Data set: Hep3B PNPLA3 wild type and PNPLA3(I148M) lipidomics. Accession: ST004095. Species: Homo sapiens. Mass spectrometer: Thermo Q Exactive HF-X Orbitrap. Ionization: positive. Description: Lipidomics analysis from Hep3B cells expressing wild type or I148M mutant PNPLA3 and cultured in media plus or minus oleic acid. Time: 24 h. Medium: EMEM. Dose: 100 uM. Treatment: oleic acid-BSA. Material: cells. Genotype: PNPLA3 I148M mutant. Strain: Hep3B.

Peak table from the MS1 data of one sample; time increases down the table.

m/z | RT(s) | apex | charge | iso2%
1624.2208 | 874 | 8.1e5 | - | -
788.4563 | 874 | 7.0e5 | - | -
833.6512 | 875 | 3.2e6 | - | -
827.5750 | 875 | 2.1e6 | 1 | -
566.5694 | 875 | 2.0e6 | 1 | -
858.6682 | 875 | 1.3e6 | 1 | -
813.1161 | 875 | 9.5e5 | - | -
824.1070 | 875 | 8.6e5 | - | -
836.2360 | 876 | 2.6e6 | 1 | -
766.5728 | 876 | 1.0e6 | 1 | -
879.5886 | 877 | 1.1e6 | - | -
809.5874 | 877 | 1.0e6 | - | -
745.5581 | 877 | 5.9e5 | - | -
662.5717 | 878 | 1.9e6 | - | -
818.5904 | 878 | 1.9e6 | - | -
811.0995 | 878 | 9.6e5 | - | -
859.2516 | 878 | 8.6e5 | - | -
946.5713 | 878 | 8.4e5 | 1 | -
904.6017 | 878 | 7.6e5 | - | -
208.0392 | 878 | 5.1e5 | - | -
565.5664 | 879 | 4.7e6 | - | -
814.5616 | 879 | 8.2e5 | - | -
1584.1909 | 879 | 8.2e5 | - | -
1120.7693 | 879 | 6.9e5 | 1 | -
587.5484 | 880 | 8.1e5 | - | -
655.5652 | 880 | 8.0e5 | - | -
807.6350 | 880 | 2.9e6 | 1 | -
667.5268 | 880 | 1.1e6 | 1 | -
663.5755 | 880 | 9.2e5 | - | -
862.6287 | 880 | 7.8e5 | 1 | -
629.5042 | 880 | 5.2e5 | - | -
1311.8511 | 881 | 4.4e6 | 1 | 30
1328.8770 | 881 | 2.5e6 | 1 | 42
570.4575 | 881 | 2.1e6 | - | -
1333.8321 | 881 | 2.1e6 | 1 | 38
339.2891 | 881 | 1.1e6 | - | -
688.5872 | 882 | 7.2e6 | 1 | 14
808.5831 | 882 | 1.8e6 | - | -
753.6124 | 882 | 1.3e6 | - | -
671.5611 | 882 | 1.2e6 | 1 | -
